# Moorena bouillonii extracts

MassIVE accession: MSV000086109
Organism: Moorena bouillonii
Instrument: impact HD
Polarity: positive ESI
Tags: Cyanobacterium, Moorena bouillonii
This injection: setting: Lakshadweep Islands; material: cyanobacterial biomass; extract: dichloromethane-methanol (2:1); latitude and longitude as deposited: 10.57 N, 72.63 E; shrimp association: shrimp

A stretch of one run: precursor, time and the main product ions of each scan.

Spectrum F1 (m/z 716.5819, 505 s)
masses = [716.582,374.259,375.263,365.294,714.597,376.268,120.016,392.271,116.044,434.282,406.286,138.028,713.597,366.303,98.030]
heights = [999,827,175,42,36,29,25,25,24,18,17,15,10,10,8]

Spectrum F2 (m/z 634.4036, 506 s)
masses = [634.404,239.075,366.182,479.267,352.165,225.058,367.184,224.149,632.614,480.275,240.078,232.113,156.117,210.134,124.996,353.169,225.150,377.231,355.250,631.511,312.174,241.080]
heights = [999,371,355,299,145,104,98,89,84,61,42,40,39,33,32,28,25,22,20,19,18,18]

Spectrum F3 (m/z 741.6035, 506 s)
masses = [741.602,116.044,352.276,98.031,353.280,739.651,739.609,671.562,267.109,739.575,117.046,738.590,137.033,739.735,237.207,738.792,123.014]
heights = [999,167,104,39,25,21,18,17,16,16,15,15,14,13,11,11,10]

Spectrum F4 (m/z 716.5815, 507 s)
masses = [716.582,374.259,375.262,714.598,365.293,376.267,120.015,116.043,406.284,434.285,392.270,98.030,366.297,138.027]
heights = [999,860,202,57,37,30,28,27,21,18,14,12,10,10]

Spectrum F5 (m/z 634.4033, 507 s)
masses = [634.403,239.074,366.181,479.268,352.163,224.151,225.058,367.185,480.270,246.132,240.078,210.130,632.614,226.060,353.168,532.371,283.252,156.118,124.995,631.472,264.141,326.186]
heights = [999,460,458,247,156,135,125,89,71,58,53,41,38,31,27,24,23,23,22,22,21,17]

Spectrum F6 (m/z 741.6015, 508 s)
masses = [741.603,116.044,352.277,98.030,739.708,353.278,739.668,671.561,268.250,374.259,738.611,739.590,740.092,209.057,253.131,170.073,237.206,109.073,738.492]
heights = [999,130,76,29,21,20,16,16,16,14,13,12,12,11,9,9,8,8,8]

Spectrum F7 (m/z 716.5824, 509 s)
masses = [716.582,374.259,375.262,116.043,365.295,714.598,376.268,406.289,138.028,392.272,120.016,366.302,434.286,98.031,714.688,713.596]
heights = [999,888,220,49,41,38,32,29,20,15,14,13,12,10,10,9]

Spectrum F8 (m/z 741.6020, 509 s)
masses = [741.603,116.043,352.277,98.031,353.278,739.656,117.048,740.093,739.539,739.387,374.249,738.607,738.795,219.189,237.202]
heights = [999,143,104,33,25,16,16,16,15,13,13,13,11,9,9]

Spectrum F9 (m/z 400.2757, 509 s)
masses = [400.276,100.081]
heights = [999,26]

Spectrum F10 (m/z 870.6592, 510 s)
masses = [870.657,593.276,594.280,533.251,592.268,534.257,616.393,597.308,503.309,630.476,757.573,595.282,262.130,596.305,868.672,376.207,366.174,867.674,193.101,715.534,758.572,376.175]
heights = [999,839,309,257,249,114,60,57,51,49,47,43,42,41,35,34,27,24,21,18,16,15]

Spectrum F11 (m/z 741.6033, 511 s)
masses = [741.605,116.044,352.278,98.030,353.277,738.588,739.786,739.673,239.067,671.568,123.017,231.123,738.786,739.375,740.084,738.472,194.065]
heights = [999,122,49,22,20,15,14,13,13,12,10,10,10,10,10,10,9]

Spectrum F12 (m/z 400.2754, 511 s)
masses = [400.274,206.095,283.260]
heights = [999,51,29]
